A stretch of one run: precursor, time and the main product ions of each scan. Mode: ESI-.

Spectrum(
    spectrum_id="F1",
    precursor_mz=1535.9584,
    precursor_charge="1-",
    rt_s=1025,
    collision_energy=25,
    data={78.9579: 0.207, 92.9663: 0.176, 198.8950: 0.192, 281.2488: 1.000, 447.8557: 0.219}
)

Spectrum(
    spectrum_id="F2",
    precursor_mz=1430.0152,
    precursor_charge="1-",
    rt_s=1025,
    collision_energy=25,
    data={78.9582: 0.295, 152.9955: 0.487, 253.2180: 0.105, 255.2337: 0.454, 281.2496: 1.000, 283.2654: 0.086, 391.2269: 0.173, 409.2368: 0.076, 417.2424: 0.264, 435.2531: 0.091, 673.4843: 0.180, 699.5002: 0.188, 1430.0146: 0.133}
)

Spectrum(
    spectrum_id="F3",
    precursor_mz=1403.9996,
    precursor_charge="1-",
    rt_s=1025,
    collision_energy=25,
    data={78.9582: 0.277, 152.9954: 0.425, 255.2337: 1.000, 281.2495: 0.522, 391.2269: 0.386, 409.2374: 0.153, 417.2424: 0.092, 673.4844: 0.389, 809.4776: 0.043, 1403.9978: 0.142}
)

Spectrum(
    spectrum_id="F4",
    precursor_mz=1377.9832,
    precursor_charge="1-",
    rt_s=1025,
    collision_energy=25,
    data={78.9582: 0.312, 124.8548: 0.047, 152.9955: 0.443, 177.9980: 0.050, 183.2317: 0.046, 255.2337: 1.000, 281.2493: 0.301, 391.2288: 0.426, 409.2401: 0.115, 417.2448: 0.053, 647.4656: 0.197, 673.4830: 0.193, 710.8931: 0.051, 773.5564: 0.047, 1023.1372: 0.059, 1027.4570: 0.050, 1079.0779: 0.053, 1377.9739: 0.138}
)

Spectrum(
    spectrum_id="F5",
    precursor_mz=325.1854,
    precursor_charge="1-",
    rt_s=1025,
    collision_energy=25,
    data={189.0077: 0.036, 221.0057: 0.016, 297.1468: 0.018, 301.9535: 0.039, 325.1851: 1.000}
)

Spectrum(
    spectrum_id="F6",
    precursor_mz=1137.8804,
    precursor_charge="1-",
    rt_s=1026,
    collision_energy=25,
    data={112.9849: 1.000, 175.1982: 0.076, 280.9428: 0.072, 301.9522: 0.076, 420.0678: 0.082, 543.1971: 0.081, 698.7176: 0.092, 981.2217: 0.077, 1092.4894: 0.089}
)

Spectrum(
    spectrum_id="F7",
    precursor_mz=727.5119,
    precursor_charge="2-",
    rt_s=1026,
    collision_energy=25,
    data={78.5861: 0.044, 87.3084: 0.046, 102.6275: 0.053, 146.8192: 0.050, 152.9951: 0.054, 205.8559: 0.052, 211.8559: 0.046, 233.2259: 0.053, 241.4643: 0.052, 281.2497: 1.000, 282.2518: 0.168, 359.7415: 0.059, 417.2434: 0.189, 556.4633: 0.052, 601.8132: 0.051, 727.5151: 0.061, 836.0786: 0.065, 1369.6360: 0.058}
)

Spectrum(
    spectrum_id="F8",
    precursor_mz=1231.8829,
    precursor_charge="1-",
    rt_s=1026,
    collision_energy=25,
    data={112.9848: 1.000, 301.9541: 0.161, 524.8621: 0.107, 926.9774: 0.116, 957.8893: 0.096, 968.9650: 0.094}
)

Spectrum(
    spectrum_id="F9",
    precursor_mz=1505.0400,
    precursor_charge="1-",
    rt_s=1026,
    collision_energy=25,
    data={86.1294: 0.601, 120.9374: 0.578, 144.6224: 0.637, 171.2402: 0.667, 196.8598: 0.678, 278.9141: 0.620, 281.2492: 1.000, 618.1424: 0.682, 874.4824: 0.825, 1030.2644: 0.708}
)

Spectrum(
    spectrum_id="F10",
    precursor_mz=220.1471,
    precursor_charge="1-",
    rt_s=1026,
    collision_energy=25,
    data={84.9900: 0.058, 93.9712: 0.047, 99.0844: 0.050, 197.9623: 0.064, 220.1473: 1.000}
)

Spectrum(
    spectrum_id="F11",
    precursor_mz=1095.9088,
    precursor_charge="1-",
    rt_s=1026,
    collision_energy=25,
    data={78.9581: 0.131, 168.0427: 0.382, 255.2338: 0.157, 281.2495: 0.311, 283.2652: 0.266, 751.6155: 0.301, 753.6308: 0.330, 779.6508: 0.151, 1035.8865: 1.000}
)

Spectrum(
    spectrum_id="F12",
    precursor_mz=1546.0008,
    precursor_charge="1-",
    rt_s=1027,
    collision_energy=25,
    data={152.9953: 0.186, 230.9403: 0.088, 281.2491: 1.000, 342.6101: 0.080, 417.2393: 0.139, 430.7641: 0.070, 691.9000: 0.073, 857.4719: 0.269, 1478.0027: 0.262}
)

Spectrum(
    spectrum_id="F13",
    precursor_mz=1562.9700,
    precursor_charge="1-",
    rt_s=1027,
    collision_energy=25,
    data={91.3853: 0.292, 119.6618: 0.331, 147.5486: 0.270, 154.2481: 0.248, 154.6873: 0.243, 217.6301: 0.344, 255.2366: 0.377, 281.2495: 1.000, 515.5405: 0.314}
)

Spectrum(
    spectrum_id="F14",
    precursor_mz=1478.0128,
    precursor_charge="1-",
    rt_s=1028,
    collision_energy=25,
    data={78.9583: 0.054, 152.9951: 0.212, 279.2346: 0.070, 281.2495: 1.000, 283.2646: 0.072, 417.2413: 0.197, 857.4744: 0.244, 1478.0133: 0.281}
)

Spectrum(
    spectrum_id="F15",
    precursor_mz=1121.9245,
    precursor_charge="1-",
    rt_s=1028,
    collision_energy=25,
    data={78.9582: 0.161, 168.0429: 0.333, 215.9322: 0.047, 215.9523: 0.051, 281.2491: 0.516, 283.2652: 0.233, 307.2673: 0.062, 341.8282: 0.046, 441.1384: 0.055, 751.6060: 0.063, 753.6323: 0.066, 777.6340: 0.209, 779.6492: 0.474, 1061.9041: 1.000}
)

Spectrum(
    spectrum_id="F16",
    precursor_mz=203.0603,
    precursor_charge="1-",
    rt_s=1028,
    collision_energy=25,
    data={114.9383: 0.133, 118.9659: 0.077, 156.9988: 0.064, 158.9973: 0.046, 160.8924: 0.100, 161.0129: 1.000, 203.0601: 0.253}
)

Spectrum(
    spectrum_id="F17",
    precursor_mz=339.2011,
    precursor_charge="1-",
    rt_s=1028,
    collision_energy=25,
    data={97.1200: 0.025, 99.8852: 0.021, 112.9849: 0.025, 124.0648: 0.024, 187.0024: 0.024, 203.9355: 0.042, 271.2232: 0.023, 339.2008: 1.000}
)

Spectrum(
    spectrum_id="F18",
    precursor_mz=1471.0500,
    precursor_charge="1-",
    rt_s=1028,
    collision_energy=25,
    data={78.9582: 0.460, 152.9957: 0.499, 214.8503: 0.229, 267.2344: 0.120, 281.2499: 1.000, 282.2546: 0.327, 295.2670: 0.108, 417.2437: 0.292, 418.2431: 0.107, 430.9958: 0.092, 431.2587: 0.100, 700.5021: 0.149, 838.8456: 0.092}
)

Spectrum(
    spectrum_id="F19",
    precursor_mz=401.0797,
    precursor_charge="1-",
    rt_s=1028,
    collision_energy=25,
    data={79.9581: 0.165, 99.0777: 0.187, 112.9846: 0.958, 215.7582: 0.218, 215.7777: 0.223, 313.0991: 0.538, 331.1094: 1.000, 357.0896: 0.772, 375.7155: 0.193}
)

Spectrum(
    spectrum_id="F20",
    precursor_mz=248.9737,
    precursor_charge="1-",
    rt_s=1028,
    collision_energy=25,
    data={112.9849: 0.797, 248.9739: 1.000}
)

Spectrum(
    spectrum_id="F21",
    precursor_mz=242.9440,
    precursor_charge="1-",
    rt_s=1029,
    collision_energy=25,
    data={146.9607: 0.261, 174.9559: 1.000}
)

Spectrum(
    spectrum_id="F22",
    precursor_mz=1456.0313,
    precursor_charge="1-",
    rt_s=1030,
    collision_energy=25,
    data={78.9581: 0.245, 152.9955: 0.352, 279.2336: 0.074, 281.2495: 1.000, 283.2648: 0.073, 417.2425: 0.306, 435.2533: 0.097, 699.4998: 0.193, 1456.0348: 0.075}
)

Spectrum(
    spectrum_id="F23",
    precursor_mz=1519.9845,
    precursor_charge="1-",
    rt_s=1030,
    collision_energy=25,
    data={152.9951: 0.190, 255.2347: 0.297, 281.2496: 1.000, 564.6725: 0.132, 617.1683: 0.132, 803.1351: 0.157, 831.4702: 0.145, 857.4886: 0.179, 1451.9929: 0.458}
)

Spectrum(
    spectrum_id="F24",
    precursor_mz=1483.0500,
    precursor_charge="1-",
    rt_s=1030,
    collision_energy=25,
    data={78.9580: 0.448, 152.9951: 0.815, 279.2346: 0.289, 281.2494: 1.000, 282.2539: 0.340, 283.2641: 0.288, 309.2828: 0.126, 417.2425: 0.172, 688.2159: 0.146, 726.5350: 0.130, 1201.8483: 0.133, 1384.9543: 0.128}
)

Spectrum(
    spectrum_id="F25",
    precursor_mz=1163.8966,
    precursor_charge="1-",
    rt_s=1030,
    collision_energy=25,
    data={94.9335: 0.059, 112.9850: 1.000, 189.8511: 0.072, 745.0806: 0.081}
)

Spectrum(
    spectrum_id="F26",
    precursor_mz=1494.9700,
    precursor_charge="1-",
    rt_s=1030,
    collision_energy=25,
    data={152.9949: 0.220, 216.9217: 0.333, 255.2332: 0.761, 281.2503: 1.000, 481.0275: 0.215, 831.4443: 0.234, 1426.9781: 0.400}
)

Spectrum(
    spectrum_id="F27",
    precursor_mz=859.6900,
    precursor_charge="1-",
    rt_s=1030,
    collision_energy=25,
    data={299.7283: 0.156, 321.8131: 0.170, 335.3549: 0.168, 445.3785: 0.177, 478.4707: 0.162, 531.5778: 0.172, 799.6732: 1.000}
)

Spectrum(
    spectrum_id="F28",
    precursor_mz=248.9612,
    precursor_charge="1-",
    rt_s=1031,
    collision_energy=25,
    data={112.9849: 1.000}
)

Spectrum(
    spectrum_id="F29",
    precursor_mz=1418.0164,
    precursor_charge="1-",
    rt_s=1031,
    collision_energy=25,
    data={78.9581: 0.461, 96.9689: 0.057, 152.9954: 0.717, 255.2336: 1.000, 269.2493: 0.523, 281.2496: 0.641, 282.2540: 0.042, 283.2635: 0.059, 295.2649: 0.113, 391.2277: 0.411, 405.2428: 0.171, 409.2363: 0.125, 417.2410: 0.125, 423.2514: 0.060, 673.4839: 0.277, 687.5009: 0.240, 1418.0170: 0.184}
)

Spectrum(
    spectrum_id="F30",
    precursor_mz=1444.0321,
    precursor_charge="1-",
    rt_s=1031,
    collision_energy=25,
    data={78.9582: 0.329, 152.9955: 0.500, 255.2341: 0.219, 267.2327: 0.116, 269.2500: 0.202, 281.2497: 1.000, 282.2514: 0.044, 283.2654: 0.103, 295.2659: 0.133, 391.2271: 0.061, 405.2415: 0.093, 417.2429: 0.262, 435.2526: 0.067, 673.4807: 0.047, 687.5013: 0.127, 699.4952: 0.122, 713.5173: 0.048, 1444.0259: 0.132}
)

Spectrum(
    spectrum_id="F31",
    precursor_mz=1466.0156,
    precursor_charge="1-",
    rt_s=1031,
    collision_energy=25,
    data={78.9579: 0.087, 98.1318: 0.073, 152.9951: 0.403, 216.0269: 0.086, 216.0467: 0.122, 255.2355: 0.206, 267.2354: 0.093, 269.2509: 0.184, 281.2502: 1.000, 283.2655: 0.125, 417.2451: 0.153, 521.7039: 0.096, 561.5988: 0.088, 620.6088: 0.099, 845.4600: 0.101, 1466.0254: 0.379}
)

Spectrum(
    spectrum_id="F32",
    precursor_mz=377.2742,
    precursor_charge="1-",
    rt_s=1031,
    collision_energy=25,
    data={102.9563: 0.328, 104.9530: 1.000, 112.9848: 0.536, 135.0707: 0.292, 139.8493: 0.296, 169.0987: 0.310, 275.0872: 0.327, 322.9884: 0.332}
)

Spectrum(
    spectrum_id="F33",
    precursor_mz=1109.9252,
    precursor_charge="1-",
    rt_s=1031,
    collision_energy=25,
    data={78.9584: 0.131, 165.9639: 0.082, 168.0430: 0.330, 216.7476: 0.089, 269.2500: 0.107, 281.2481: 0.110, 283.2652: 0.267, 509.1560: 0.084, 579.0754: 0.090, 765.6310: 0.420, 779.6454: 0.099, 835.8018: 0.090, 837.8560: 0.082, 929.3303: 0.089, 1016.2128: 0.080, 1049.9041: 1.000}
)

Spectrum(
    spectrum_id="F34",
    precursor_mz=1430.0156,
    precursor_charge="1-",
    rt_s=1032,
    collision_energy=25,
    data={78.9581: 0.288, 152.9954: 0.496, 253.2182: 0.108, 255.2335: 0.415, 281.2495: 1.000, 282.2537: 0.070, 283.2641: 0.078, 391.2264: 0.172, 409.2370: 0.063, 417.2429: 0.240, 435.2534: 0.087, 673.4844: 0.145, 699.4999: 0.163, 1430.0071: 0.127}
)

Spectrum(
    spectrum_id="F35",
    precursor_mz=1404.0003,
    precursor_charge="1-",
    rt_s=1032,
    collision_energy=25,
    data={78.9582: 0.262, 96.9685: 0.047, 152.9955: 0.398, 255.2337: 1.000, 281.2496: 0.547, 391.2269: 0.387, 409.2364: 0.137, 417.2435: 0.108, 673.4846: 0.385, 1403.9956: 0.132}
)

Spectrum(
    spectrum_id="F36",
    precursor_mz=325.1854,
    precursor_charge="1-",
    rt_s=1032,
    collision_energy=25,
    data={104.9531: 0.030, 123.0476: 0.013, 144.9030: 0.019, 189.0083: 0.065, 215.1635: 0.014, 216.2281: 0.020, 325.1853: 1.000}
)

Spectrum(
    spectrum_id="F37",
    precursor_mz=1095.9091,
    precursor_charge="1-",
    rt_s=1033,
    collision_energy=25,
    data={78.9579: 0.097, 89.0237: 0.081, 168.0428: 0.372, 255.2334: 0.231, 281.2496: 0.454, 283.2648: 0.307, 751.6125: 0.388, 753.6288: 0.366, 779.6501: 0.106, 945.3141: 0.095, 1035.8931: 1.000}
)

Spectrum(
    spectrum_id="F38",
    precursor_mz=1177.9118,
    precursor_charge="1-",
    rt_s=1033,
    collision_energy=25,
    data={77.9767: 0.078, 112.9848: 1.000, 215.1882: 0.198, 358.4417: 0.090, 525.4835: 0.088, 714.0771: 0.093, 857.4584: 0.085}
)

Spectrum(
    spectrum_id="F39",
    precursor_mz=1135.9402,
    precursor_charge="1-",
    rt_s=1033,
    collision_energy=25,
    data={114.9734: 0.265, 142.8306: 0.322, 168.0430: 0.553, 170.1017: 0.325, 189.1385: 0.316, 193.0891: 0.347, 213.9535: 0.952, 213.9749: 0.347, 335.9481: 0.355, 440.3044: 0.329, 945.9676: 0.354, 1075.9285: 1.000}
)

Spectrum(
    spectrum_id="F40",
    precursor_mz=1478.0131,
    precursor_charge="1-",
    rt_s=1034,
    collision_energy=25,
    data={151.8315: 0.065, 152.9958: 0.236, 279.2335: 0.091, 281.2494: 1.000, 282.2521: 0.067, 283.2632: 0.066, 291.3239: 0.069, 353.9660: 0.076, 417.2442: 0.176, 558.5308: 0.068, 857.4724: 0.132, 1319.7578: 0.098, 1478.0002: 0.318}
)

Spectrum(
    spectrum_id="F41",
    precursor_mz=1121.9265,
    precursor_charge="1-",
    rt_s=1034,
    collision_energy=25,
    data={168.0425: 0.465, 240.1093: 0.262, 252.1095: 0.260, 281.2487: 0.712, 283.2655: 0.501, 303.2920: 0.256, 391.9247: 0.273, 393.1768: 0.278, 779.6500: 0.582, 823.0782: 0.340, 876.5631: 0.383, 1061.9026: 1.000}
)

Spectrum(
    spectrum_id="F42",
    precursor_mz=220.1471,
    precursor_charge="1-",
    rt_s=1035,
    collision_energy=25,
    data={159.8945: 0.072, 161.8568: 0.153, 177.0341: 0.104, 216.0976: 0.077, 220.1470: 1.000}
)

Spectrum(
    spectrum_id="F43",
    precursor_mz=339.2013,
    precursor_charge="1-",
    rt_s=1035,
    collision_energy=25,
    data={112.9843: 0.033, 203.9359: 0.035, 301.9485: 0.108, 339.2012: 1.000}
)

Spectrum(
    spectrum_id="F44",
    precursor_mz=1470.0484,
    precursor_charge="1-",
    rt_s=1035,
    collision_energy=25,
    data={78.9582: 0.309, 152.9958: 0.452, 281.2490: 1.000, 295.2662: 0.261, 417.2433: 0.285}
)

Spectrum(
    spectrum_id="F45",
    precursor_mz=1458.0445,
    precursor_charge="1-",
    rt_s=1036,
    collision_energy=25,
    data={78.9582: 0.340, 96.9688: 0.063, 152.9957: 0.453, 255.2349: 0.085, 281.2497: 1.000, 282.2527: 0.148, 283.2645: 0.335, 309.2810: 0.064, 417.2442: 0.252, 419.2590: 0.124, 435.2527: 0.081, 699.4992: 0.143, 700.5042: 0.048, 701.5167: 0.130, 1458.0433: 0.103}
)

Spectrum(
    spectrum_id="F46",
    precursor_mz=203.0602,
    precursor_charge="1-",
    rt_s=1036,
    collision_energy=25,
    data={114.9381: 0.178, 118.9656: 0.087, 156.9988: 0.077, 158.9971: 0.071, 160.8923: 0.065, 161.0129: 1.000, 203.0601: 0.253}
)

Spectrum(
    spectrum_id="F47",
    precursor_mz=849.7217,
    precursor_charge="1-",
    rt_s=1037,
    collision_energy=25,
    data={79.3456: 0.812, 108.3428: 0.863, 112.7577: 0.826, 116.6155: 0.863, 141.5348: 0.794, 159.9859: 0.971, 160.9949: 0.905, 174.5053: 0.812, 225.3335: 1.000, 233.2993: 0.831, 326.9003: 0.967}
)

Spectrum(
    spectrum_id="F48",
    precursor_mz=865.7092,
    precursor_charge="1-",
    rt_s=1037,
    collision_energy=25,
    data={87.0388: 0.510, 91.9256: 0.445, 119.9475: 0.479, 215.0742: 1.000, 228.0239: 0.552, 419.3161: 0.604}
)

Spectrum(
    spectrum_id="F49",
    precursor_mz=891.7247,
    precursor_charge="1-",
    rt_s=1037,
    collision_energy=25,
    data={142.3391: 0.859, 321.1128: 0.786, 366.7288: 1.000, 495.2100: 0.864}
)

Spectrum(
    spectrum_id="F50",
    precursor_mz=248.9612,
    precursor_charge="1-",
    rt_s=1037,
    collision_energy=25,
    data={112.9849: 1.000}
)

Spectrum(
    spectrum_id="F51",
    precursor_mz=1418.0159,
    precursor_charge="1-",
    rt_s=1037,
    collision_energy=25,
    data={78.9579: 0.517, 143.1318: 0.141, 152.9955: 0.703, 171.9834: 0.136, 217.2345: 0.135, 255.2333: 1.000, 269.2488: 0.396, 281.2500: 0.561, 391.2282: 0.408, 405.2438: 0.180, 409.2378: 0.138, 417.2389: 0.166, 673.4810: 0.291, 687.5118: 0.269, 1418.0220: 0.256}
)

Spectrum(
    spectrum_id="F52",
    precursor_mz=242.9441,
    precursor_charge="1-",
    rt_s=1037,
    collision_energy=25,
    data={146.9608: 0.257, 174.9559: 1.000}
)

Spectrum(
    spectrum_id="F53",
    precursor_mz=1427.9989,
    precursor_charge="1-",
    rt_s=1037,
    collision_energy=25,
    data={78.9581: 0.336, 152.9956: 0.498, 253.2174: 0.403, 255.2344: 0.234, 279.2352: 0.212, 281.2495: 1.000, 301.9515: 0.137, 389.2125: 0.119, 391.2244: 0.088, 407.2247: 0.089, 413.4908: 0.051, 415.2292: 0.052, 417.2423: 0.235, 435.2536: 0.073, 671.4687: 0.104, 673.4731: 0.059, 699.4979: 0.198, 1427.9995: 0.211}
)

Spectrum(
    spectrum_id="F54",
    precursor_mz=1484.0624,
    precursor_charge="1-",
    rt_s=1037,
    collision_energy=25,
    data={78.9581: 0.296, 152.9957: 0.508, 177.1344: 0.106, 179.8966: 0.099, 215.0081: 0.185, 225.0425: 0.115, 253.2184: 0.156, 281.2490: 1.000, 309.2798: 0.333, 417.2398: 0.278, 435.2527: 0.116, 474.6834: 0.104, 654.5777: 0.143, 699.5004: 0.208, 727.5306: 0.205, 1312.3597: 0.100}
)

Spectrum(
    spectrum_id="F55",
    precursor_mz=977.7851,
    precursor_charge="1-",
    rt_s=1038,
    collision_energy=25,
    data={81.9843: 0.687, 191.9467: 0.686, 419.2631: 1.000, 846.3359: 0.994}
)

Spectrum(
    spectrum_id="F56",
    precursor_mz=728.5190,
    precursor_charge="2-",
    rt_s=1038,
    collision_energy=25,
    data={94.6481: 0.040, 152.9950: 0.096, 187.8771: 0.045, 195.2377: 0.041, 206.0126: 0.043, 236.9690: 0.044, 281.2496: 1.000, 282.2536: 0.161, 283.2646: 0.116, 320.1459: 0.048, 417.2420: 0.122, 419.2613: 0.052, 525.9759: 0.042, 571.5301: 0.040, 596.3999: 0.046, 1003.4547: 0.054, 1162.4786: 0.046, 1283.0583: 0.048}
)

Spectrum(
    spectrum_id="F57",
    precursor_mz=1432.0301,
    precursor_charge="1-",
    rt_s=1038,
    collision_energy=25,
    data={78.9582: 0.526, 96.9690: 0.059, 152.9955: 0.896, 255.2032: 0.055, 255.2336: 1.000, 281.2494: 0.994, 282.2528: 0.137, 283.2653: 0.806, 391.2281: 0.342, 409.2384: 0.131, 417.2423: 0.176, 419.2581: 0.332, 437.2682: 0.123, 673.4827: 0.318, 674.4920: 0.067, 701.5159: 0.279, 757.5417: 0.056, 1432.0405: 0.222}
)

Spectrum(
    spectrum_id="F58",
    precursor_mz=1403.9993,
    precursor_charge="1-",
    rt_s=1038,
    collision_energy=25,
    data={78.9580: 0.280, 152.9953: 0.478, 253.2184: 0.052, 255.2338: 1.000, 281.2495: 0.562, 282.2544: 0.041, 339.2937: 0.041, 391.2273: 0.417, 409.2382: 0.173, 417.2448: 0.076, 673.4833: 0.317, 729.5146: 0.051, 1403.9916: 0.134}
)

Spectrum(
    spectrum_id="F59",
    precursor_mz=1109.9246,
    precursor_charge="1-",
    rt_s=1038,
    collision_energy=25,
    data={78.9582: 0.161, 98.0293: 0.093, 103.0207: 0.095, 134.9074: 0.086, 168.0430: 0.370, 202.0791: 0.085, 280.9305: 0.095, 281.2503: 0.417, 283.2656: 0.336, 336.7509: 0.095, 691.4745: 0.120, 765.6404: 0.258, 767.6499: 0.380, 841.5648: 0.105, 1049.8995: 1.000}
)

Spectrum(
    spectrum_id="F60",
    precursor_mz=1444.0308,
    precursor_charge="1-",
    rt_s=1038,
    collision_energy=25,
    data={78.9580: 0.320, 94.9338: 0.136, 94.9813: 0.123, 131.0717: 0.128, 152.9957: 0.540, 236.1023: 0.135, 255.2333: 0.186, 281.2494: 1.000, 283.2658: 0.243, 295.2646: 0.183, 417.2430: 0.161, 419.6683: 0.128, 499.6828: 0.131, 687.5103: 0.176, 713.5269: 0.147, 744.8842: 0.150, 795.8278: 0.130, 1025.3391: 0.148}
)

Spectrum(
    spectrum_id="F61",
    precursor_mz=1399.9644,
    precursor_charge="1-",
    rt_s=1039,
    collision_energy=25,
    data={78.9582: 0.179, 152.9955: 0.368, 215.1076: 0.218, 253.2180: 1.000, 255.2357: 0.121, 279.2362: 0.161, 281.2503: 0.606, 317.0093: 0.102, 389.2116: 0.313, 417.2426: 0.165, 419.7077: 0.124, 436.3618: 0.114, 641.6927: 0.123, 671.4670: 0.183, 932.1856: 0.159, 956.7424: 0.126, 1148.7778: 0.131, 1308.5043: 0.133}
)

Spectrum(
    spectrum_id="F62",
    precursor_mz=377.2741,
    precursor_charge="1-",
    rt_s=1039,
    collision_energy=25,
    data={81.9851: 0.838, 104.6880: 0.862, 271.6207: 1.000}
)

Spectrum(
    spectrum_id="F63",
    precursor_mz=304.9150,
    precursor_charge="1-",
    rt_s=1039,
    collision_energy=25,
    data={146.9610: 0.150, 162.9155: 0.040, 174.9559: 1.000, 275.2091: 0.045, 276.9180: 0.059}
)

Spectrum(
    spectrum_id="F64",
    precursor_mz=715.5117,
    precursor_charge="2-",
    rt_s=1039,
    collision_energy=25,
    data={84.1979: 0.077, 152.9954: 0.176, 194.5251: 0.087, 217.7901: 0.113, 255.2338: 0.409, 279.0534: 0.075, 281.2498: 1.000, 282.2538: 0.164, 283.2656: 0.267, 332.7804: 0.085, 391.2243: 0.134, 417.2410: 0.096, 419.2635: 0.101, 1024.4882: 0.117, 1081.8136: 0.105}
)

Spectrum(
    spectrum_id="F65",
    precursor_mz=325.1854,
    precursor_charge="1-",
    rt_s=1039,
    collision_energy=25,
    data={93.0529: 0.016, 116.0785: 0.017, 189.0080: 0.029, 216.2301: 0.031, 325.1853: 1.000}
)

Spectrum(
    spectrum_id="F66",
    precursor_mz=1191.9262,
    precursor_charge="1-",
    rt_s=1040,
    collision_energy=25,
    data={75.9695: 0.067, 112.9851: 1.000, 154.8878: 0.062, 176.9527: 0.078, 237.8634: 0.071}
)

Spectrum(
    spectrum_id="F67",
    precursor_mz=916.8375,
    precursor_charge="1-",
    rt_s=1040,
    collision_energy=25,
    data={85.5318: 0.669, 88.3483: 0.678, 117.8802: 0.632, 144.3507: 0.852, 255.2348: 1.000}
)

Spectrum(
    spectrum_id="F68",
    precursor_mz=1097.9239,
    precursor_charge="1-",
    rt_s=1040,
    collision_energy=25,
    data={78.9582: 0.146, 103.0835: 0.074, 114.0818: 0.081, 124.0440: 0.069, 168.0426: 0.437, 259.9981: 0.096, 283.2640: 0.461, 301.9030: 0.255, 384.9654: 0.072, 571.9851: 0.072, 753.6247: 0.549, 781.6638: 0.167, 1037.8979: 1.000}
)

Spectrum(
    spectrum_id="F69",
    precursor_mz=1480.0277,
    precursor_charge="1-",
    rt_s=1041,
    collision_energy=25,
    data={78.9582: 0.137, 139.1810: 0.107, 152.9957: 0.202, 281.2497: 1.000, 283.2643: 0.307, 436.5313: 0.119, 1480.0293: 0.199}
)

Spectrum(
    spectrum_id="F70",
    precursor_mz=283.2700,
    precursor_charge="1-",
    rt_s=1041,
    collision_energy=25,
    data={83.5097: 0.928, 87.4829: 0.994, 112.2990: 1.000}
)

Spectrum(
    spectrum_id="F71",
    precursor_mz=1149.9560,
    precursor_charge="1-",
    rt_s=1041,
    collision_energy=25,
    data={168.0424: 0.636, 309.2826: 0.675, 359.2313: 0.330, 779.6437: 0.563, 918.7863: 0.366, 1089.9325: 1.000}
)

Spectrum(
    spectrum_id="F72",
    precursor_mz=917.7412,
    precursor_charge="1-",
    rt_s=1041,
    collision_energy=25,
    data={75.3941: 0.545, 81.3303: 0.461, 87.1396: 0.492, 111.5244: 0.549, 138.9139: 0.565, 210.4295: 0.499, 215.1971: 1.000, 411.7689: 0.539}
)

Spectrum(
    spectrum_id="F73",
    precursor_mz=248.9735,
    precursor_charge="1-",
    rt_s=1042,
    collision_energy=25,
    data={112.9849: 1.000, 248.9740: 0.924}
)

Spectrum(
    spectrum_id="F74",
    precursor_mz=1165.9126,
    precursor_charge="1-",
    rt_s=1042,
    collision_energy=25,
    data={90.0281: 0.044, 112.9850: 1.000, 252.2998: 0.048, 882.5543: 0.047}
)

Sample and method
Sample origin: Homo sapiens
MS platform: ABI Sciex 6600 TripleTOF
Study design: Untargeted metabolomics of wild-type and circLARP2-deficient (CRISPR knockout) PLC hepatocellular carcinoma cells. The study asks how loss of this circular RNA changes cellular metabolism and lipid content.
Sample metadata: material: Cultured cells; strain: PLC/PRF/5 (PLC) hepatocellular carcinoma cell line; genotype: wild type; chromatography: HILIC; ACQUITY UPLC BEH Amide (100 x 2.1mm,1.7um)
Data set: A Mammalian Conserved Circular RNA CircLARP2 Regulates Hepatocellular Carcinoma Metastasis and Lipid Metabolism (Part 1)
